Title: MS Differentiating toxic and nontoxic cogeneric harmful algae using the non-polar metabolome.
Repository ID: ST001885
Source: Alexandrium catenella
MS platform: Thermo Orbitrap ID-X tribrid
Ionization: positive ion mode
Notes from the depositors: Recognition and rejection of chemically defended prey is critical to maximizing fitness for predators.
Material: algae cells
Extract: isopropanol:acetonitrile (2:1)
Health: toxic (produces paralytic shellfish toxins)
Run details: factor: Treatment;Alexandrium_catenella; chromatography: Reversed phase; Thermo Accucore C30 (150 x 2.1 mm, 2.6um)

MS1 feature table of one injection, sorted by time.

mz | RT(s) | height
747.502 | 219 | 2.6e6
576.466 | 219 | 2.4e6
1256.897 | 219 | 1.8e6
553.390 | 219 | 1.4e6
1495.085 | 219 | 1.2e6
632.528 | 219 | 1.0e6
748.549 | 219 | 8.2e5
1168.775 | 219 | 4.9e5
618.513 | 219 | 1.6e6
698.499 | 219 | 1.5e6
1036.618 | 219 | 7.7e5
662.476 | 219 | 5.0e5
726.531 | 220 | 1.1e6
966.682 | 220 | 9.7e5
782.593 | 220 | 4.6e5
657.449 | 220 | 2.1e6
680.525 | 220 | 1.9e6
1232.736 | 220 | 1.1e6
768.578 | 220 | 8.9e5
886.571 | 220 | 5.8e5
892.594 | 220 | 5.1e5
411.431 | 221 | 5.9e5
956.630 | 222 | 9.7e5
740.604 | 222 | 9.6e5
1066.813 | 222 | 9.1e5
640.588 | 222 | 5.7e5
726.588 | 222 | 5.3e5
659.467 | 222 | 5.1e5
865.638 | 222 | 5.1e5
436.342 | 223 | 1.3e6
692.567 | 223 | 7.5e5
697.423 | 223 | 6.7e5
492.405 | 223 | 4.6e5
478.389 | 223 | 9.6e5
1339.908 | 223 | 6.9e5
416.373 | 223 | 5.3e5
821.589 | 224 | 1.4e6
703.505 | 224 | 1.1e6
810.540 | 224 | 8.6e5
1144.699 | 224 | 2.4e6
807.573 | 224 | 7.7e5
1149.654 | 224 | 5.0e5
413.266 | 224 | 4.6e5
771.502 | 225 | 7.1e5
798.589 | 225 | 1.5e6
766.547 | 225 | 1.0e6
797.518 | 226 | 1.6e6
675.492 | 226 | 1.1e6
717.526 | 226 | 1.1e6
670.537 | 226 | 4.7e6
937.586 | 226 | 4.4e6
792.563 | 226 | 2.7e6
858.645 | 226 | 1.2e6
924.692 | 226 | 6.4e5
698.568 | 226 | 6.4e5
942.703 | 226 | 5.8e5
636.520 | 226 | 4.5e5
930.646 | 226 | 4.3e5
624.462 | 226 | 4.3e5
784.558 | 226 | 4.3e5
631.502 | 226 | 4.0e5
633.449 | 227 | 5.1e5
902.614 | 227 | 4.8e5
712.572 | 227 | 4.5e5
960.662 | 227 | 4.4e5
957.641 | 227 | 4.2e5
628.494 | 228 | 3.0e6
842.650 | 228 | 8.6e5
830.672 | 228 | 5.0e5
611.536 | 228 | 1.3e6
1070.683 | 228 | 1.3e6
890.571 | 228 | 5.0e5
576.462 | 229 | 1.9e6
881.610 | 229 | 1.0e6
564.619 | 229 | 7.1e5
1623.185 | 229 | 2.6e6
1611.191 | 229 | 7.0e5
809.588 | 230 | 3.8e6
795.574 | 230 | 2.3e6
794.203 | 230 | 1.8e6
807.083 | 230 | 1.8e6
1612.193 | 230 | 1.2e6
808.098 | 230 | 8.5e5
738.528 | 230 | 1.8e6
795.191 | 230 | 8.0e5
813.194 | 230 | 6.6e5
788.304 | 230 | 6.4e5
173.448 | 231 | 2.5e6
1611.691 | 231 | 1.3e6
200.276 | 231 | 5.7e5
200.277 | 231 | 4.7e5
1222.886 | 231 | 4.1e5
1622.182 | 231 | 2.4e6
1624.188 | 231 | 2.3e6
923.680 | 231 | 7.7e5
549.488 | 231 | 5.7e5
173.449 | 232 | 2.2e6
396.420 | 232 | 1.7e6
692.531 | 232 | 1.7e6
1850.600 | 232 | 6.1e5
1501.171 | 232 | 1.1e6
652.479 | 232 | 8.8e5
1500.168 | 232 | 6.9e5
575.503 | 232 | 6.4e5
1223.386 | 232 | 5.4e5
1481.069 | 233 | 2.2e6
747.517 | 233 | 9.1e5
429.393 | 233 | 4.3e5
840.635 | 234 | 2.7e6
446.420 | 234 | 1.8e6
728.567 | 234 | 1.5e6
945.662 | 234 | 7.3e5
782.593 | 234 | 7.2e5
928.636 | 234 | 3.5e6
768.578 | 234 | 1.6e6
890.573 | 234 | 6.2e5
726.531 | 235 | 1.8e6
573.488 | 235 | 1.5e6
745.502 | 235 | 8.5e5
641.510 | 235 | 6.1e5
726.588 | 235 | 2.8e6
767.484 | 235 | 7.6e5
814.582 | 236 | 1.0e6
683.465 | 236 | 7.8e5
706.541 | 236 | 1.2e6
552.462 | 236 | 8.7e5
768.562 | 237 | 5.3e5
858.645 | 237 | 4.0e5
839.528 | 237 | 2.1e6
712.572 | 237 | 2.0e6
987.601 | 237 | 1.5e6
698.568 | 237 | 1.3e6
675.492 | 237 | 1.2e6
862.604 | 237 | 7.4e5
816.635 | 237 | 7.0e5
1096.699 | 237 | 6.7e5
861.510 | 237 | 5.3e5
806.569 | 238 | 3.7e6
952.666 | 238 | 2.9e6
922.677 | 238 | 6.9e5
798.646 | 239 | 5.3e5
832.585 | 239 | 3.7e6
752.567 | 239 | 1.9e6
522.597 | 240 | 1.3e6
562.504 | 240 | 6.7e5
734.542 | 240 | 5.9e5
774.549 | 240 | 4.2e5
470.504 | 240 | 3.5e6
799.533 | 240 | 2.1e6
498.536 | 240 | 1.5e6
871.868 | 240 | 1.4e6
815.724 | 240 | 1.2e6
919.558 | 240 | 6.5e5
714.507 | 240 | 4.6e5
1296.307 | 240 | 4.5e5
951.006 | 240 | 4.4e5
941.527 | 241 | 3.0e6
447.428 | 241 | 2.7e6
469.484 | 241 | 2.1e6
936.991 | 241 | 1.6e6
625.551 | 241 | 1.1e6
1365.966 | 241 | 1.0e6
786.588 | 241 | 9.5e5
654.509 | 241 | 9.5e5
882.615 | 241 | 7.3e5
822.609 | 241 | 5.5e5
483.500 | 241 | 4.5e5
860.588 | 241 | 2.0e6
1007.873 | 241 | 6.2e5
578.478 | 242 | 2.3e6
754.583 | 242 | 2.1e6
628.494 | 242 | 1.7e6
744.562 | 242 | 1.2e6
583.433 | 242 | 1.0e6
776.565 | 242 | 5.0e5
809.589 | 243 | 4.2e6
852.635 | 243 | 7.1e5
816.727 | 243 | 7.1e5
633.449 | 243 | 6.1e5
760.557 | 244 | 1.4e6
908.631 | 244 | 1.0e6
749.518 | 244 | 6.4e5
944.718 | 245 | 1.0e6
1222.849 | 245 | 7.2e5
1194.818 | 245 | 1.2e6
654.567 | 245 | 7.6e5
752.604 | 246 | 2.7e6
817.511 | 246 | 1.4e6
839.492 | 246 | 6.1e5
878.566 | 246 | 4.2e5
840.586 | 246 | 4.7e5
652.449 | 246 | 4.4e5
588.499 | 247 | 3.1e6
570.488 | 247 | 1.4e6
610.481 | 247 | 8.2e5
694.496 | 247 | 8.1e5
676.491 | 247 | 7.0e5
655.526 | 247 | 6.3e5
672.552 | 247 | 5.3e5
904.581 | 247 | 4.7e5
